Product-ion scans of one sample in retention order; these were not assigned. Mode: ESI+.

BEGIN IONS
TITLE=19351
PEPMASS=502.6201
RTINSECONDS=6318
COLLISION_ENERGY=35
395.2298 22
458.1776 18
459.1056 22
461.4723 34
474.3557 20
475.3221 20
483.9042 26
484.9572 100
486.1085 22
487.0870 33
END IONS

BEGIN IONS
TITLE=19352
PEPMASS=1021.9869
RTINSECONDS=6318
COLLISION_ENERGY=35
666.0909 7
667.2348 3
678.1239 9
778.1351 32
779.2036 5
790.1125 19
870.1648 6
871.2706 3
890.0916 100
891.2329 15
END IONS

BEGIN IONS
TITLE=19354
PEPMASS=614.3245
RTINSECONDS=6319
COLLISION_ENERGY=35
463.3123 27
542.1046 27
569.6868 58
572.6367 70
576.0759 27
577.0621 28
578.1924 54
590.7082 33
595.6497 75
596.4636 100
END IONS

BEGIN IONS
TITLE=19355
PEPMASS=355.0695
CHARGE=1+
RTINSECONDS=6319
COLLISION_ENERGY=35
267.0307 100
269.0762 2
285.0057 23
311.7432 3
313.9423 5
336.3581 3
337.0819 7
337.9885 2
339.1255 9
END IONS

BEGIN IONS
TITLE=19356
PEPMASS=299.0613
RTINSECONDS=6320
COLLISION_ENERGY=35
199.0869 4
253.0964 5
256.9513 14
257.9798 27
263.0897 6
269.0368 4
271.0675 11
280.8908 100
282.0381 19
283.1592 12
END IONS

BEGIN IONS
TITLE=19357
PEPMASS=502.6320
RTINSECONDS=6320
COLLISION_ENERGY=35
395.2617 22
458.3265 38
459.2084 33
461.0256 22
466.2057 43
475.4123 23
484.1894 57
485.1080 100
486.1693 38
487.1512 56
END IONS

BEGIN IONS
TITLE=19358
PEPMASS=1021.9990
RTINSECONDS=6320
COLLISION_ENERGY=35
646.3031 3
667.0963 4
678.1155 8
778.1031 24
779.1911 11
790.1323 15
791.0281 5
870.2289 5
890.1259 100
891.1975 13
END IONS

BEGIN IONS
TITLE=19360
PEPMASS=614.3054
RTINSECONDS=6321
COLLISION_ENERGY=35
523.5803 15
525.6153 17
552.6428 22
569.9457 22
572.7568 52
577.5060 24
578.2032 22
588.6868 17
595.5978 100
596.5575 36
END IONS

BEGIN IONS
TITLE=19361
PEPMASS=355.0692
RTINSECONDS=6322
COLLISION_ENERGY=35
267.0963 100
269.0977 3
284.9881 18
310.9858 2
313.3019 2
313.9867 5
336.9174 14
337.8900 2
339.0648 6
END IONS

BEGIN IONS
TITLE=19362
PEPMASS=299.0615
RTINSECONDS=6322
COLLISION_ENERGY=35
255.0046 6
255.9546 7
256.8859 7
257.9600 17
263.0452 9
271.1369 10
281.0240 100
281.9011 16
283.1288 20
284.0018 7
END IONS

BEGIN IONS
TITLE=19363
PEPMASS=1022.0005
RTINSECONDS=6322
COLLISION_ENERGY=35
666.1554 3
667.0336 5
678.2496 6
757.7467 3
778.1106 39
779.1593 9
790.2378 17
890.1224 100
891.2185 11
1003.3020 3
END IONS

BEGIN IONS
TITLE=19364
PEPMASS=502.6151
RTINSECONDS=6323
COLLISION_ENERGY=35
455.9994 15
458.1940 16
458.9899 43
460.8170 15
474.1807 29
475.2824 26
483.9551 40
484.9666 100
486.0815 37
487.0935 46
END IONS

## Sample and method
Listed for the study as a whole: Petroselinum crispum, blank sample
MS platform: LTQ-FT (Thermo Fisher Scientific)
This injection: tissue: root; organism: Petroselinum crispum; cultivar: Paramount
Project: LC-MS analysis of parsley
